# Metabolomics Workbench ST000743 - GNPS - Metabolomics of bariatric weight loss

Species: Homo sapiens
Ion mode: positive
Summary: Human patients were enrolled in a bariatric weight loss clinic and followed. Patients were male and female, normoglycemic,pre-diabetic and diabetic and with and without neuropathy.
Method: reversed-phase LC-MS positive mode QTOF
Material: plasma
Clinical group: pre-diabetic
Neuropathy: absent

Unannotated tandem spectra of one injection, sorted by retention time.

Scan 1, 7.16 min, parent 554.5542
mz;Relative
253.2749;3
264.2682;18
265.2722;32
266.2761;18
282.2787;3
283.2820;5
284.2880;3
506.5210;3
518.5217;9
534.5255;3
536.5336;100

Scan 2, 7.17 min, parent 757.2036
mz;Relative
184.0732;100
185.0735;15
614.5724;13
615.5560;20
616.5487;18
616.5664;18
698.5209;3

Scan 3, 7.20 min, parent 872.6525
mz;Relative
184.0734;11
185.0750;1
785.6559;2
813.6236;7
814.6191;55
872.6573;100

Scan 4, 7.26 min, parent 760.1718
mz;Relative
124.9996;3
184.0730;100
185.0758;7

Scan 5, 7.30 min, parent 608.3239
mz;Relative
216.1450;1
223.0502;1
224.0549;2
225.0553;1
243.2086;1
261.2235;2
272.2108;2
273.2129;1
274.2194;1
279.1206;2
280.1208;3
281.1200;4
282.1244;2
299.1328;1
311.2568;1
313.2753;11
335.1839;1
335.2603;4
336.1823;2
337.1828;3
338.1847;2
339.2876;1
496.2129;1
552.2558;1
552.2759;1
573.4948;15
591.4995;5
608.3269;100

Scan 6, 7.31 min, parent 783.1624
mz;Relative
125.0008;4
184.0734;100
185.0758;9
642.5800;7
781.0991;3

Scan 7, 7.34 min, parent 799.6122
mz;Relative
184.0734;100
185.0766;11
627.5321;5
658.5830;4
751.5303;7
781.6476;8
788.6162;67
789.6181;6

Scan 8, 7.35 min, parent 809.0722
mz;Relative
146.9802;4
184.0744;68
185.0752;4
493.3912;4
603.5366;3
604.5460;3
624.5620;15
625.5004;3
625.5755;81
626.5189;12
626.5519;6
626.5872;7
627.5430;5
721.5731;4
748.5582;27
749.4949;9
749.5648;100
750.5309;12
750.5749;17
751.5179;6
784.5799;3
784.6099;7
788.6005;6
788.6293;15
789.6327;8

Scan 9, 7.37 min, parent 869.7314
mz;Relative
184.0734;12
811.6678;100

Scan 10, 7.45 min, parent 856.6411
mz;Relative
184.0736;12
796.6429;6
798.6404;58
856.6464;100

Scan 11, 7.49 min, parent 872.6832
mz;Relative
184.0727;10
814.6354;100
872.6774;41

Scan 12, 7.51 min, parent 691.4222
mz;Relative
301.1421;29
413.2664;100
631.4598;4
691.4274;31

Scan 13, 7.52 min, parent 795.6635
mz;Relative
612.5693;53
736.5626;100

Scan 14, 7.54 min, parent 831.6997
mz;Relative
184.0732;18
772.5290;1
773.6510;20
813.6923;1
831.6935;100

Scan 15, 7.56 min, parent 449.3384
mz;Relative
58.8971;2
59.0621;44
162.9449;4
162.9554;1
171.1566;1
262.2587;4
419.3160;24
419.7991;2
419.8194;2
449.3411;100

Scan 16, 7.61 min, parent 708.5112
mz;Relative
383.1429;1
439.1992;2
495.2683;10
551.3295;16
607.3929;22
663.4576;41
664.4616;1
667.2101;2
667.2393;1
706.2321;2
708.5145;100

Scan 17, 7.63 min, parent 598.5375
mz;Relative
95.0837;2
109.1012;2
250.2506;5
299.2546;37
299.2713;17
311.2527;10
311.2678;7
313.2723;8
325.2740;7
325.2882;3
327.2661;7
327.2937;15
339.2913;54
339.3165;8
563.5081;100
563.5419;19
581.5079;4
581.5398;9
598.5442;83

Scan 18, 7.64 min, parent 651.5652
mz;Relative
59.0627;14
265.2728;5
339.2936;6
601.5121;6
634.6079;8
651.5677;100

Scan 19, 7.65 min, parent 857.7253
mz;Relative
184.0735;15
799.6659;100
857.7161;26

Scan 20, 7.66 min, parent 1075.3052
mz;Relative
281.0427;5
341.0129;2
355.0690;11
357.0552;3
371.1022;11
372.0984;2
413.2664;7
448.1258;1
505.1068;4
519.1300;1
685.4350;31
835.6426;2
912.5243;5
1015.6266;12
1040.2908;3
1075.3112;100

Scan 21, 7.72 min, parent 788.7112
mz;Relative
124.9996;4
184.0730;100
185.0761;28
770.6618;11
786.1546;6

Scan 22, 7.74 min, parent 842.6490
mz;Relative
184.0724;11
185.0729;2
652.5929;4
776.5999;3
783.5759;2
784.5903;62
835.6614;3
835.7003;2
842.6544;100

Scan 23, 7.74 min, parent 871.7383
mz;Relative
184.0729;14
813.6862;100
871.7352;17

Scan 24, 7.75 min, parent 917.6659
mz;Relative
652.6116;7
776.5943;14
835.6656;98
917.6738;100

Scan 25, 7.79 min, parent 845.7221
mz;Relative
184.0732;17
787.5942;4
787.6708;100
845.7194;26

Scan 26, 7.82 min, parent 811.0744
mz;Relative
184.0729;30
264.2707;15
612.6091;4
626.5803;11
627.5890;69
628.5880;5
630.6213;22
750.5638;6
750.5838;3
751.5800;100
752.5806;14
792.6685;45
793.6612;3
793.6913;2
809.0847;2

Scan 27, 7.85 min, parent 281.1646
mz;Relative
121.0303;4
122.0324;4
123.0324;4
149.0231;52
150.0259;75
151.0279;100
205.0837;7
206.0860;7
207.0903;15
281.1682;24

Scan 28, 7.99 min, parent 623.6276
mz;Relative
59.0622;19
236.2375;6
339.2845;2
340.2888;7
340.3057;5
341.2867;2
587.5854;3
605.5433;16
605.5814;15
606.6176;7
623.6267;100

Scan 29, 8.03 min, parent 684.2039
mz;Relative
73.0470;1
147.0661;1
207.0329;2
221.0827;3
267.0009;1
281.0528;3
295.1002;1
341.0178;12
355.0721;8
371.0974;1
400.9908;1
429.0890;22
445.1220;1
474.9984;1
489.0491;1
667.4549;1
684.2021;100

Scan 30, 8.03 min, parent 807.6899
mz;Relative
184.0736;2
359.2614;1
594.6021;1
618.6097;1
624.5154;2
624.5859;1
624.6279;7
666.6133;1
748.5072;2
748.5425;1
748.6233;18
805.1198;1
807.6901;100

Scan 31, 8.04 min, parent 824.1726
mz;Relative
184.0724;3
640.6002;66
641.6030;52
764.5953;91
765.5999;100
822.0143;3
824.1680;9

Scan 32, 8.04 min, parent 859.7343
mz;Relative
184.0728;14
801.6863;100
859.7323;26

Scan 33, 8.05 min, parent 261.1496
mz;Relative
98.9774;100
99.9798;5
140.0041;16
141.0008;11
160.0088;12
160.0356;12
200.0670;13
201.1265;26

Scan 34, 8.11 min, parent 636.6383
mz;Relative
59.0621;5
250.2469;4
252.2658;4
264.2709;33
282.2810;8
339.2906;5
600.6053;3
600.6213;6
601.5004;3
601.5247;6
616.6298;3
618.6208;100
636.6399;62

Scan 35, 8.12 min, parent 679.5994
mz;Relative
59.0625;100
381.2956;9
383.3484;4
407.3132;15
408.2968;5
408.3264;10
574.4919;21
581.5447;12
603.5901;22
644.6092;5
662.4301;8
662.4611;11
662.5501;9
663.4514;18
677.4034;5

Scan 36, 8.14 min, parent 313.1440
mz;Relative
65.0390;3
88.1144;2
91.0562;64
149.0236;100
205.0824;35
313.1428;53

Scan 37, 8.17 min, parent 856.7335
mz;Relative
59.0655;4
184.0703;9
600.6144;3
618.6407;2
636.6428;2
673.5190;10
673.5967;2
761.4858;4
761.5115;8
773.5394;2
780.6493;6
780.6946;7
791.4959;2
791.5413;3
791.5669;6
796.5379;2
796.5620;5
796.6039;7
796.6360;7
797.5165;13
797.5826;18
797.6242;2
798.5991;6
798.6592;4
837.6767;3
838.6887;8
856.7300;100

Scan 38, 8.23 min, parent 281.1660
mz;Relative
121.0275;5
122.0344;4
123.0340;3
149.0233;58
150.0260;77
151.0282;100
205.0860;5
206.0916;9
207.0911;18
281.1674;22

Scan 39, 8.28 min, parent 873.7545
mz;Relative
184.0731;14
815.7019;100
873.7557;21

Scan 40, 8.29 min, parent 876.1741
mz;Relative
184.0725;62
185.0769;4
530.3660;3
556.3438;2
576.5032;3
654.6058;3
655.6393;3
778.6058;9
779.6078;10
779.6340;4
816.6183;6
816.6925;7
817.1253;2
817.5681;3
817.7087;100
818.6971;5
818.7402;7
837.6830;23
838.6855;26
846.1666;25
846.6593;4
873.8785;4
876.1783;98

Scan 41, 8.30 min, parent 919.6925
mz;Relative
654.6223;6
778.6107;15
837.6855;80
919.6842;100

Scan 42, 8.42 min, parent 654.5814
mz;Relative
264.2718;6
282.2792;10
286.2777;2
300.2874;5
318.2959;2
318.3132;4
354.3781;6
355.2854;5
381.2996;19
383.3154;14
409.3421;2
495.4400;3
549.4851;17
581.2514;3
618.6050;6
618.6311;13
619.5756;2
636.6293;100

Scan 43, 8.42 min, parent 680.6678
mz;Relative
59.0629;13
381.2998;1
439.2038;2
495.2643;11
551.3268;13
604.5967;4
607.3917;15
663.4553;55
680.6675;100

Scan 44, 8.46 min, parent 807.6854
mz;Relative
59.0623;16
184.0736;100
185.0716;33
623.4949;15
624.5050;46
624.5738;63
645.5521;8
744.4584;21
747.5204;38
747.5733;17
747.5919;21
748.5049;83
748.5558;99
748.6349;21
772.6696;13

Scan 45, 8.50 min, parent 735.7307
mz;Relative
59.0646;1
88.1131;17
184.0758;6
264.2668;1
282.2759;4
575.4163;1
612.5923;4
630.6143;13
630.6425;2
648.6363;4
735.7338;100

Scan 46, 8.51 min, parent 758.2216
mz;Relative
147.0651;1
184.0728;8
207.0333;1
221.0837;3
266.9946;1
281.0525;14
295.1015;1
326.9661;1
341.0176;6
355.0714;5
415.0384;5
429.0921;8
503.1055;14
741.2054;1
755.8090;1
758.2252;100

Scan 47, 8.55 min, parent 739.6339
mz;Relative
59.0638;9
59.0755;1
88.1159;5
102.1309;1
185.1316;1
282.2793;4
282.2981;1
370.3487;4
556.4976;2
581.5589;1
606.6002;3
630.6425;3
636.6343;1
670.5811;2
671.6250;2
677.5950;3
680.4933;7
704.5720;5
721.6172;3
722.5165;5
722.6071;3
739.6397;100

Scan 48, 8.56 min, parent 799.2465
mz;Relative
59.0624;15
149.0199;7
184.0726;100
279.1603;6
337.2781;7
338.2807;8
391.2882;52
392.2920;38
463.3716;20
670.6239;11
740.4995;6
781.7377;8
782.5784;8
799.2360;68

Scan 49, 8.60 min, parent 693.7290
mz;Relative
59.0632;2
88.1123;29
301.1393;27
302.1467;31
303.1469;10
337.2783;3
338.2798;5
394.3394;4
396.3520;4
396.3713;3
413.2659;50
414.2711;100
415.2720;97
579.5362;20
606.6182;13
630.6166;6
630.6373;5
643.6214;2
648.5975;2
648.6205;3
658.5900;23
658.6614;2
675.6310;8
675.6550;5
675.6899;3
676.5610;11
676.5918;4
676.6242;4

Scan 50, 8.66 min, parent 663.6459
mz;Relative
264.2687;6
265.2705;5
278.2831;3
279.2875;3
327.0786;4
383.1423;8
439.2037;23
495.2655;82
551.3270;83
607.3901;100
627.6291;6
645.6386;55
663.6456;21

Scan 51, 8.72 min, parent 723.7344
mz;Relative
59.0627;6
88.1121;19
369.3419;3
370.3570;7
439.2141;3
453.2185;2
495.2512;3
495.2825;7
551.3318;15
607.3898;16
607.4157;4
608.5581;2
618.6141;7
636.6212;5
636.6384;2
658.6012;2
663.4537;91
664.4728;9
706.5059;18
723.7328;100
